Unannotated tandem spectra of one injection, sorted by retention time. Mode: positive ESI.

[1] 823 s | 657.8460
300.271:129 319.150:82 330.239:80 339.230:121 381.291:258 399.345:134 579.328:197 603.489:157 620.360:91 621.535:339 622.592:98 638.449:214 639.543:999 640.536:209

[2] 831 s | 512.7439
256.245:999 257.200:133 282.281:101 283.191:116 300.283:191 301.150:51 327.215:42 485.369:43 494.442:119 494.813:50 495.313:199 502.881:157 503.335:107 511.223:159

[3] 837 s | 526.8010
270.276:999 271.297:172 282.245:53 300.275:192 301.310:46 508.536:64

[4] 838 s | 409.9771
133.140:90 189.087:176 217.061:83 229.110:110 257.169:67 267.163:68 283.142:262 284.165:119 285.148:999 286.131:170 321.148:71 325.171:67 339.203:347 391.221:76

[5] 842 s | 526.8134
270.305:999 271.260:180 282.293:85 300.252:204 301.267:44 508.407:46 509.381:47

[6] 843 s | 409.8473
133.143:83 189.062:154 267.167:92 269.086:84 283.118:279 284.161:83 285.163:999 286.167:192 325.181:130 339.173:283 340.189:140 353.233:567 391.262:155 393.274:148

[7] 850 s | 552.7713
282.236:61 283.233:56 296.289:999 297.324:175 298.301:313 299.251:45 300.274:156 301.147:44 425.143:60 477.319:150 478.395:48 534.501:93 535.327:153 536.334:63

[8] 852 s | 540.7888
282.308:59 284.323:999 285.299:204 300.307:177 301.309:44 522.500:78

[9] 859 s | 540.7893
282.275:82 284.281:999 285.316:184 300.224:161 522.498:74

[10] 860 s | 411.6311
259.199:48 267.132:68 268.185:86 269.147:161 270.190:50 283.214:55 287.160:56 309.141:47 335.262:87 393.280:999 394.250:260

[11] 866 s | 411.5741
162.073:83 190.067:156 268.113:81 269.154:196 270.215:76 283.117:213 285.142:73 288.086:90 309.180:83 335.202:91 393.276:999 394.298:350 395.248:133 395.450:75

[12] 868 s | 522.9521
270.213:555 271.305:177 298.349:999 323.097:141 395.228:138 463.198:146 465.299:141 477.296:132 482.330:133 504.311:175 505.450:358 506.397:133 512.713:208 513.755:152

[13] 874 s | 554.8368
282.295:90 298.327:999 299.347:210 300.259:193 536.519:93

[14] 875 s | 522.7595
266.991:191 269.283:192 270.257:773 297.301:287 298.289:999 337.254:250 360.169:219 383.710:170 454.683:274 461.288:292 480.301:243 503.354:285 504.322:354 514.351:204

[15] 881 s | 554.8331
270.272:62 282.228:84 283.199:46 298.270:999 299.276:165 300.305:191 536.406:53

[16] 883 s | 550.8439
296.237:105 297.116:54 298.333:999 405.210:54 425.166:77 461.214:61 462.296:55 465.124:47 479.153:63 504.170:61 531.318:69 533.200:103 534.299:51 535.510:49

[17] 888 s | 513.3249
213.089:146 255.093:999 256.216:211 257.225:175 282.991:106 283.243:124 284.193:85 327.098:203 455.148:85 477.327:84 495.308:251 496.376:105 503.928:87 511.208:720

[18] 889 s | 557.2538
177.096:74 283.087:79 298.286:396 299.253:409 300.338:106 369.209:72 431.236:81 451.226:81 456.504:118 488.272:100 513.347:102 537.179:155 539.316:86 555.222:999

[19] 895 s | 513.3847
256.165:999 258.959:310 271.116:289 283.124:424 283.349:501 323.277:579 327.159:769 373.210:355 441.116:396 445.210:463 447.147:281 468.459:379 495.153:799 495.342:804

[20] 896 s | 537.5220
197.095:81 213.029:63 255.121:999 256.110:119 314.116:44 381.014:41 475.336:42 491.352:144 497.214:209

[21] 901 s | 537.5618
174.988:96 197.116:101 255.095:999 331.181:96 491.025:96 491.250:203 491.478:130 492.152:92 492.442:110 495.241:95 497.298:162 518.274:176 518.545:143 520.432:291

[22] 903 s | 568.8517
242.856:111 255.079:285 271.136:260 284.209:117 312.171:327 312.385:222 313.124:999 314.145:145 371.190:169 453.087:94 495.254:111 523.370:129 540.393:115 550.342:301

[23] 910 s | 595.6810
255.132:374 271.138:160 313.162:999 314.188:152 576.454:167 577.310:86

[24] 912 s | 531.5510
349.134:894 359.141:460 400.257:482 408.821:460 409.181:495 411.255:951 477.303:434 484.303:419 485.202:999 486.264:489 487.209:619 490.411:482 513.295:464 515.335:619

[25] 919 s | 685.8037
196.116:341 235.053:903 322.272:356 352.241:576 461.116:999 515.116:668 519.709:597 573.116:640 593.897:823 599.137:353 612.303:337 620.739:560 640.303:585 668.366:458

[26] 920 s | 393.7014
134.110:999 135.128:128 171.085:95 173.093:777 174.064:99 199.096:96 213.125:215 251.100:76 268.186:157 269.191:64 282.263:72 322.232:321 323.232:374 324.214:66

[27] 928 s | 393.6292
185.094:42 199.129:104 211.124:109 241.097:54 249.143:47 251.104:79 267.155:303 268.124:999 269.133:402 270.163:41 283.237:49 309.200:77 335.245:177 375.270:40

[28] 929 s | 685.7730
313.209:967 375.115:473 385.022:725 429.147:442 517.397:466 527.303:480 607.866:502 619.366:999 626.431:622 640.250:919 640.438:653 641.233:614 642.416:472 668.385:806

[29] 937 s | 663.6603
336.159:81 375.366:40 495.173:235 496.214:218 543.321:252 549.419:132 550.261:41 551.259:692 552.247:464 553.208:136 579.397:46 607.283:999 608.286:201 609.277:46

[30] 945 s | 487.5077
177.087:176 278.053:145 305.105:209 315.166:142 387.147:95 407.397:94 424.429:132 431.298:101 433.053:188 441.206:379 445.217:999 446.230:274 454.241:110 470.459:167

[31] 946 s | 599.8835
265.101:45 300.977:49 307.118:50 331.074:65 345.186:45 349.141:999 413.212:72 459.379:81 521.352:151 523.402:67 527.337:45 544.897:65 552.163:42 581.258:43

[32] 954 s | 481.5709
325.171:151 355.183:999 356.191:260 453.222:72

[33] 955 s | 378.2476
157.142:289 159.105:511 171.131:406 183.075:240 197.126:269 199.146:246 251.123:310 253.164:999 283.145:258 293.228:946 294.228:323 295.212:304 297.201:211 309.183:368

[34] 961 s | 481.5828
283.089:117 325.129:244 326.197:67 353.030:48 355.171:999 356.185:195 435.345:56 465.327:40

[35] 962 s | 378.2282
145.067:610 159.073:772 171.090:594 183.142:608 199.013:490 252.059:410 253.188:999 271.124:420 281.164:437 283.222:508 293.146:822 295.072:566 295.280:361 309.238:694

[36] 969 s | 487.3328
227.116:65 284.190:62 305.137:217 315.122:110 316.084:95 319.054:85 365.303:71 430.210:60 441.210:266 445.243:999 446.168:123 469.382:65 470.242:89 471.398:64

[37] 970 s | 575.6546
295.095:325 393.114:999 414.428:322 422.242:454 447.178:319 455.393:500 457.335:378 479.117:834 530.236:407 535.435:815 540.710:329 553.231:345 556.303:412 557.585:414

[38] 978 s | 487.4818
145.022:79 203.116:71 248.240:68 305.187:208 306.045:67 315.133:137 315.974:84 412.303:76 441.211:163 443.222:96 443.402:100 445.255:999 446.249:522 468.266:140

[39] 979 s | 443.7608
153.022:261 159.053:263 242.053:233 261.117:332 290.991:285 348.209:215 361.247:425 381.303:235 397.276:236 398.334:457 399.138:250 415.326:333 426.292:522 427.246:999

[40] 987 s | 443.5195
237.178:298 261.023:915 262.209:372 270.774:367 271.066:535 284.209:841 311.053:316 330.240:999 337.241:306 359.086:445 397.225:528 401.147:273 425.022:566 427.314:396

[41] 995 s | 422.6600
134.083:545 148.081:235 195.032:129 238.094:50 239.099:89 321.081:45 322.177:74 323.139:85 336.257:999 337.279:434 338.262:115 350.244:86 377.077:91 407.294:65

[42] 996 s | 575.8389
205.084:374 265.235:394 405.141:365 455.284:516 472.272:529 501.522:556 529.281:999 535.347:515 539.467:375 556.370:818 556.952:597 557.269:957 557.484:323 558.354:454

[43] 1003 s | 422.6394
134.093:317 135.096:47 148.104:78 162.068:42 195.104:72 296.259:96 336.245:999 337.235:564 338.293:43 350.263:115 351.311:85 377.148:56

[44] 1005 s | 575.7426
237.280:205 277.210:206 376.265:164 393.147:148 393.994:400 395.209:182 426.076:286 447.201:165 448.838:167 471.177:135 511.272:153 556.505:999 557.474:405 563.595:207

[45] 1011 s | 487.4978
161.022:56 305.129:320 315.196:210 330.209:80 375.182:99 427.115:69 429.245:73 441.337:69 445.213:999 445.837:64 446.224:449 447.239:55 468.056:68 471.338:65

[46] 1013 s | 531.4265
235.243:637 349.104:999 360.166:414 375.147:358 485.273:582 486.292:369 487.330:478 488.334:686 489.218:709 494.397:360 501.476:576 505.303:423 513.454:541 515.237:370

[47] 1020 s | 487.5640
244.112:72 251.240:56 287.139:73 304.993:225 310.703:85 325.272:67 357.116:41 401.209:63 441.250:335 445.267:999 446.264:412 468.459:54

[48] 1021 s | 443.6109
188.022:419 199.960:379 220.889:712 261.032:945 314.116:882 315.030:564 339.147:535 383.991:365 396.952:355 399.246:715 403.201:779 407.670:999 411.055:368 425.183:579

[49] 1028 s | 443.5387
230.053:335 260.993:999 288.255:355 303.210:456 313.303:282 335.979:610 338.116:273 385.711:332 386.210:380 416.678:301 424.310:386 425.241:304 426.301:320 428.943:409

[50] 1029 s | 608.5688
244.053:220 268.958:369 354.289:212 355.037:999 367.304:272 385.303:210 394.282:214 467.209:321 477.209:311 483.147:364 519.116:175 563.616:200 573.491:483 590.458:362

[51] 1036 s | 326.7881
107.143:43 114.084:72 165.084:112 183.146:46 186.220:999 190.929:52 242.147:71 258.116:68 271.022:83 276.084:87 282.152:109 310.206:69

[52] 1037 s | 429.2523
153.084:370 235.959:241 250.241:239 273.208:280 309.272:620 312.303:273 327.210:255 353.209:342 358.241:289 385.085:314 387.270:999 388.042:240 410.179:249 412.291:486

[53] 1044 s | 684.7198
268.867:44 355.005:250 355.992:79 358.946:79 359.936:48 360.831:44 362.407:52 429.013:999 430.047:253 431.023:111

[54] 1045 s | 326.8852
176.991:63 186.179:999 237.053:87 243.022:109 270.097:135 283.054:107 289.084:55 292.169:275 296.178:77 297.303:56 299.178:103 300.147:47 308.929:89 312.897:148

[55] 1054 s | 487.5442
238.053:50 244.256:60 250.241:48 305.025:137 315.070:54 356.178:67 371.869:48 416.178:62 441.184:99 445.256:999 446.310:274 447.137:54 469.162:97 471.242:61

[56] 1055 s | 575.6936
179.116:826 263.047:572 266.253:682 281.275:575 288.340:999 319.178:556 331.179:535 339.355:725 343.084:814 364.210:535 376.339:711 409.366:648 554.834:613 559.384:676

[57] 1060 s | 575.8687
248.959:820 319.217:910 340.170:746 466.991:699 489.450:646 517.386:664 529.281:616 531.269:999 533.343:597 541.809:520 557.587:598 560.084:715 566.787:573 574.345:850

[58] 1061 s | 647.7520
234.971:134 291.050:148 329.105:95 347.130:91 385.225:302 386.252:151 423.265:57 441.226:999 442.245:235 535.288:80 591.326:400 592.349:218 628.351:78 629.312:67

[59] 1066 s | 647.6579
235.086:105 291.076:143 329.141:224 330.129:67 347.123:167 385.189:403 386.206:61 403.177:56 423.155:50 441.252:999 442.250:268 535.365:78 591.320:488 592.291:160

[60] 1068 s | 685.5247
355.052:332 355.996:134 428.997:999 429.973:319 637.335:171 638.405:277 639.049:130 639.679:140 640.255:127 641.243:120 662.457:134 662.903:149 667.584:119 683.441:163

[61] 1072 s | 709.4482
571.225:50 607.325:54 653.253:184 654.230:75 655.257:60 663.366:135 664.371:85 693.276:999 694.252:489 695.248:388 707.444:56

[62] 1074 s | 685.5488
354.999:417 429.061:999 430.023:590 569.857:193 638.382:539 639.192:344 640.210:505 662.046:257 666.537:221 667.331:216 668.597:305 670.522:251 675.734:199 676.241:270

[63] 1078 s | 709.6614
447.044:55 571.144:58 653.234:225 654.216:45 655.238:75 663.499:103 664.395:91 677.023:55 693.293:999 694.299:471 695.309:443

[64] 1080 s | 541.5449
327.197:643 328.183:640 431.712:448 433.661:477 463.208:764 480.097:510 486.303:549 504.237:670 513.491:465 517.334:648 519.554:623 520.335:878 523.183:999 524.170:868

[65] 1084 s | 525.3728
157.084:452 188.928:331 379.678:273 382.250:325 445.230:999 446.257:420 454.022:258 461.491:438 491.973:429 494.522:486 504.684:410 506.304:281 507.154:328 518.365:285

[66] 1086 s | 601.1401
527.435:141 532.584:180 535.272:155 536.463:187 544.418:217 561.316:133 563.429:161 581.534:755 582.149:129 582.557:134 585.076:161 585.492:130 586.240:277 599.247:999

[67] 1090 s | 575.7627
211.032:424 251.127:847 269.183:865 319.310:522 453.366:763 461.187:999 484.241:493 516.209:520 521.960:733 535.085:568 538.493:421 565.085:421 569.835:614 571.897:494

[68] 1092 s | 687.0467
363.990:176 429.112:232 430.091:308 431.077:200 446.929:227 561.361:199 578.249:177 589.323:173 654.087:295 662.244:169 664.116:291 668.611:999 669.531:198 685.140:189

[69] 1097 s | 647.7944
291.045:115 292.091:104 329.104:161 347.079:113 385.193:550 386.147:68 441.233:999 442.203:184 457.741:73 527.327:175 591.289:428 592.459:63 593.397:67 603.544:71

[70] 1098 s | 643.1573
468.116:445 473.991:327 497.659:614 551.836:345 555.180:283 555.462:659 560.303:306 561.243:999 566.897:321 598.097:455 599.361:307 619.335:407 631.897:535 633.022:314

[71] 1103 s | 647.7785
291.091:130 347.169:111 385.136:136 386.257:151 423.190:117 441.257:999 442.308:220 535.397:117 568.219:90 591.288:519 598.272:115 605.321:91 629.231:119 634.116:143

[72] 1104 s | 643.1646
506.897:518 525.166:504 568.928:693 583.295:884 588.245:907 595.866:542 597.678:767 598.004:601 599.304:613 605.866:531 623.441:552 624.373:594 631.683:622 641.384:999

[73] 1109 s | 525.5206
312.063:246 401.117:155 425.709:231 432.238:205 437.116:159 443.907:146 445.233:999 465.264:137 466.117:249 479.900:151 482.178:185 489.272:148 502.270:141 506.247:168

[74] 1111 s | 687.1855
271.084:365 455.088:314 529.460:377 574.874:325 605.293:999 605.885:488 608.648:465 623.779:371 643.239:705 644.305:443 667.631:322 668.531:901 672.614:448 685.291:351

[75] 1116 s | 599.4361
305.180:379 430.803:401 494.116:380 500.210:516 506.929:539 518.147:542 527.240:692 555.212:534 557.780:438 580.461:462 581.157:999 584.046:366 586.366:889 593.429:504

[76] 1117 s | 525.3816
393.401:222 401.338:185 409.178:212 411.960:290 412.368:244 417.130:249 443.169:282 445.236:999 446.254:379 462.991:213 464.436:189 466.110:391 505.919:278 508.929:258

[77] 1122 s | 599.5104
216.178:447 251.053:843 418.963:516 468.022:507 508.995:451 518.350:999 551.934:446 553.517:736 554.150:492 554.586:653 555.211:732 579.163:522 580.454:706 581.609:540

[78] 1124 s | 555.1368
244.065:500 272.116:412 325.116:797 326.131:736 455.185:499 463.209:999 483.084:452 491.835:626 508.743:498 509.519:398 533.678:427 536.358:401 538.923:564 551.897:380

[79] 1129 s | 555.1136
326.225:999 395.147:284 450.397:356 455.110:251 462.773:263 463.272:382 475.314:341 477.027:246 480.086:442 508.991:439 511.116:265 523.337:380 538.335:374 553.304:256

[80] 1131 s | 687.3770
266.178:509 270.835:886 361.022:510 449.211:916 489.897:541 515.299:605 553.365:603 559.339:501 582.990:999 599.272:563 612.928:739 668.126:787 677.334:519 685.233:757

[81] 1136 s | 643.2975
423.210:624 432.084:286 503.454:607 525.134:605 532.960:331 555.210:999 568.491:272 571.054:446 571.741:308 596.703:409 603.008:477 620.502:934 625.241:427 627.106:392

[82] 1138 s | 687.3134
440.066:527 523.991:283 596.397:213 611.983:258 615.429:206 625.166:236 626.899:322 639.692:262 657.397:477 664.274:337 669.235:387 679.209:404 685.252:799 687.317:999

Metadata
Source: Fungi
MS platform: amaZon X
Preparation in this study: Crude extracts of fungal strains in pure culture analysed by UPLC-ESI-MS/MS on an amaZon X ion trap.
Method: UPLC-ESI-MS/MS, amaZon X
Material: crude extract of pure fungal culture
Setting: root endosphere isolate
Project: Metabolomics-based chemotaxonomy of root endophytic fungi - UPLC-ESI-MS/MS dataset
